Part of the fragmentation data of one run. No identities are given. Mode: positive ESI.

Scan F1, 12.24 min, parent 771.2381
major, > 25 % | 226.9492 / 362.9210 / 430.9126 / 498.9013 / 566.8906
minor, ≤ 25 % | 106.0709 / 113.1041 / 126.0721 / 147.1192 / 158.9622 / 162.1020 / 221.0965 / 300.0578 / 300.9788 / 318.1807 / 352.2538 / 395.1827 / 417.0665 / 429.1111 / 433.9761 / 465.2131 / 473.0653 / 489.1342 / 567.8857 / 637.7100 / 767.5032 / 768.5262 / 769.4363

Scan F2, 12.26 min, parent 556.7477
major, > 25 % | 208.0608 / 213.1050 / 216.1980 / 226.9502 / 245.1124 / 308.8624 / 335.6786 / 336.9229 / 355.0342 / 368.0827 / 421.2300 / 425.1372 / 449.4191 / 477.3946 / 484.4722 / 491.4387 / 499.3660 / 508.5489 / 509.5500 / 525.3643 / 553.3881 / 553.5674 / 553.8829 / 554.3726 / 554.5510 / 554.8648 / 554.8902 / 556.7516

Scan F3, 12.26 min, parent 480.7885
major, > 25 % | 125.1289 / 140.1110 / 158.9592 / 240.2614 / 242.2721 / 243.9459 / 254.2707 / 256.1781 / 256.2673 / 256.3182 / 258.2779 / 302.2126 / 343.2193 / 366.8622 / 417.0871 / 421.1606 / 438.4188 / 438.4561 / 476.5732 / 477.4771 / 477.5076 / 477.6772 / 478.4788 / 478.5339 / 479.2679

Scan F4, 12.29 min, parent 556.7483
major, > 25 % | 226.9552 / 352.8949 / 509.5472 / 516.5117 / 531.6927 / 536.9590 / 553.3813 / 553.8749 / 554.5806

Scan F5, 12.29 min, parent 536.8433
major, > 25 % | 262.2516 / 263.2536 / 284.2938 / 516.4778 / 517.4767
minor, ≤ 25 % | 105.0695 / 226.1675 / 233.2219 / 250.2496 / 264.2612 / 280.2601 / 281.2645 / 282.3167 / 296.1458 / 297.3181 / 438.4634 / 453.7860 / 486.4627 / 492.5582 / 494.5236 / 495.5331 / 498.4688 / 518.4795 / 519.5054 / 534.4628 / 534.5807 / 534.8401 / 535.3286

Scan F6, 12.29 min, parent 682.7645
major, > 25 % | 139.0089 / 141.0526 / 150.1267 / 158.9639 / 163.1505 / 226.9510 / 227.9484 / 243.0241 / 243.9338 / 263.1298 / 321.2521 / 336.9311 / 374.3829 / 375.3842 / 378.0605 / 389.2770 / 469.2834 / 496.2774 / 526.1374 / 556.4670 / 617.2672 / 620.4054 / 622.9257 / 663.4470 / 678.8076 / 678.9528 / 680.4127 / 680.9659

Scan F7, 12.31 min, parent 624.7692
major, > 25 % | 556.4702 / 557.4741
minor, ≤ 25 % | 158.9630 / 187.0246 / 303.2244 / 308.2972 / 313.3028 / 340.3624 / 341.3663 / 349.2256 / 364.9261 / 384.1865 / 385.2563 / 423.2839 / 520.5837 / 530.5328 / 545.4348 / 558.4777 / 579.4570 / 581.4874 / 583.5114 / 610.7102 / 621.6156 / 622.4387 / 622.5612 / 622.6470 / 622.6867 / 622.8942

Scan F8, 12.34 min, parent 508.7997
major, > 25 % | 98.0639 / 122.0982 / 128.1067 / 226.9484 / 228.2274 / 239.2663 / 243.2904 / 252.2728 / 256.2576 / 257.2673 / 265.9609 / 266.2920 / 284.2960 / 284.8089 / 286.3051 / 298.3166 / 326.9900 / 371.1584 / 373.1660 / 392.0841 / 399.1404 / 400.8198 / 440.0661 / 450.5043 / 466.4288 / 503.2643 / 506.1699 / 506.3445

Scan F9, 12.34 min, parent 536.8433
major, > 25 % | 262.2469 / 280.2470 / 284.2932 / 486.4508 / 489.8066 / 499.4684 / 516.4829 / 517.4736 / 518.4914
minor, ≤ 25 % | 122.0982 / 126.0163 / 183.0696 / 215.0906 / 256.2610 / 257.2589 / 267.2507 / 268.2941 / 280.2703 / 282.2057 / 283.2897 / 340.3575 / 362.9284 / 417.2497 / 495.3104 / 495.4344 / 533.8362 / 534.3285 / 535.3027

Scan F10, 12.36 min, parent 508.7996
major, > 25 % | 98.0246 / 102.0886 / 151.1106 / 158.9637 / 161.9782 / 173.0687 / 193.0530 / 197.9774 / 226.9464 / 240.2639 / 245.1283 / 254.2818 / 256.2588 / 257.3071 / 259.1968 / 271.3229 / 274.8177 / 284.2916 / 338.4114 / 345.1652 / 368.3925 / 371.1652 / 372.1699 / 413.2644 / 492.5583 / 493.5677 / 505.5305 / 506.5209

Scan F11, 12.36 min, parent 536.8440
major, > 25 % | 90.9717 / 129.9851 / 162.0390 / 173.0740 / 226.9505 / 228.9556 / 257.9011 / 262.2520 / 263.1552 / 263.8594 / 282.3163 / 284.2941 / 285.2929 / 289.7871 / 294.9380 / 307.0541 / 338.3675 / 405.1300 / 467.5380 / 495.3951 / 495.5479 / 516.4748 / 520.5107 / 533.4736 / 533.8409 / 534.4675 / 534.5588 / 534.6600

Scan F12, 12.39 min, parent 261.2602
major, > 25 % | 112.8970 / 178.9818 / 259.2814

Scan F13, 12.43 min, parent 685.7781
major, > 25 % | 103.0478 / 136.1149 / 148.1171 / 172.0598 / 189.0843 / 191.0264 / 197.1300 / 205.1952 / 207.1379 / 226.9526 / 264.2764 / 266.9940 / 294.9311 / 297.2902 / 310.3157 / 336.9160 / 374.3796 / 377.3727 / 388.1505 / 417.9251 / 447.8982 / 456.8318 / 479.1313 / 494.5672 / 566.8798 / 573.3573 / 682.4577 / 683.4414

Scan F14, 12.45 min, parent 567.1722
major, > 25 % | 226.9502 / 294.9375 / 362.9256 / 430.9118
minor, ≤ 25 % | 90.9716 / 105.0685 / 111.0526 / 158.9622 / 210.1181 / 296.9941 / 363.9286 / 363.9756 / 431.9119 / 492.5425 / 498.8965 / 520.4060 / 525.3016 / 530.5239 / 532.3481 / 546.4935 / 563.5005 / 564.3623 / 564.4666 / 564.6011 / 565.3367 / 565.4598 / 565.5760 / 565.6212

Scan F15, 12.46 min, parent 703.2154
major, > 25 % | 158.9618 / 226.9498 / 362.9301 / 430.9128 / 498.9008 / 701.3997
minor, ≤ 25 % | 202.1227 / 221.0643 / 233.0806 / 320.3214 / 363.9110 / 375.2987 / 401.9163 / 401.9424 / 431.8571 / 431.9176 / 439.1988 / 491.0511 / 495.2654 / 499.9269 / 551.3305 / 553.3713 / 607.3860 / 663.4572 / 700.4921 / 700.5826 / 700.6357 / 701.5997

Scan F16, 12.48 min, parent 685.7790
major, > 25 % | 683.4423

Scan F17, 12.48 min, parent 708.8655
major, > 25 % | 495.2625 / 496.2676 / 551.3278 / 552.3307 / 607.3868 / 663.4489 / 664.4565
minor, ≤ 25 % | 171.0770 / 174.9346 / 188.9828 / 226.9501 / 314.0700 / 333.2186 / 343.0423 / 353.0573 / 369.1485 / 374.1658 / 439.1996 / 440.2012 / 494.5628 / 497.2748 / 553.3381 / 608.3923 / 614.3818 / 665.4622 / 665.5839 / 706.4460 / 706.7127

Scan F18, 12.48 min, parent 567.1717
major, > 25 % | 158.9633 / 226.9502 / 362.9240 / 430.9113
minor, ≤ 25 % | 159.9584 / 190.9326 / 216.9153 / 219.1011 / 228.1341 / 230.9315 / 283.1791 / 285.2891 / 294.9323 / 295.9412 / 306.3253 / 358.0774 / 393.7483 / 430.9763 / 431.9176 / 498.8987 / 499.4104 / 530.5310 / 546.5487 / 548.5181 / 550.5752 / 563.3287 / 564.5667 / 565.3565

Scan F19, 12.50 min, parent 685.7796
major, > 25 % | 683.4368

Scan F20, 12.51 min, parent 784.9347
major, > 25 % | 122.0946 / 226.9464 / 685.4312
minor, ≤ 25 % | 54.0486 / 96.0622 / 99.0612 / 118.1210 / 119.1262 / 123.0951 / 124.0846 / 128.1087 / 158.9632 / 174.9370 / 182.9804 / 243.9334 / 306.8893 / 352.8960 / 371.1999 / 376.2311 / 379.1274 / 430.9179 / 525.0631 / 551.3217 / 663.4420 / 686.4351 / 688.4364 / 748.4146 / 781.5969

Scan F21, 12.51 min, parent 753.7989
major, > 25 % | 685.4329 / 686.4424 / 710.3802 / 711.3834
minor, ≤ 25 % | 94.0660 / 134.0195 / 146.1134 / 178.9973 / 226.9495 / 234.1474 / 247.0159 / 271.1743 / 294.9370 / 299.9058 / 320.2351 / 449.8192 / 523.1590 / 665.4470 / 669.0988 / 686.3685 / 687.4385 / 703.3937 / 709.3873 / 712.3720 / 714.4023 / 751.0732 / 751.5118 / 752.1884

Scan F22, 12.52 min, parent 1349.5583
major, > 25 % | 685.4332 / 686.4376
minor, ≤ 25 % | 158.9582 / 171.0533 / 226.9517 / 408.1300 / 428.9293 / 430.9124 / 442.2050 / 449.9584 / 498.8975 / 553.2014 / 685.5711 / 686.0505 / 686.5573 / 687.4432 / 702.8875 / 703.4496 / 726.4680 / 867.2723 / 1017.3283 / 1081.2391 / 1155.0966 / 1244.2395 / 1329.5759 / 1346.6846 / 1347.8663 / 1348.0146

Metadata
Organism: Cyanobacteria
Mass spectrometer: maXis
Preparation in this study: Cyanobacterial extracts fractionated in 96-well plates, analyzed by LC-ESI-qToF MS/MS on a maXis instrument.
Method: LC-ESI-qToF MS/MS, maXis
Dataset: Cyanobacteria
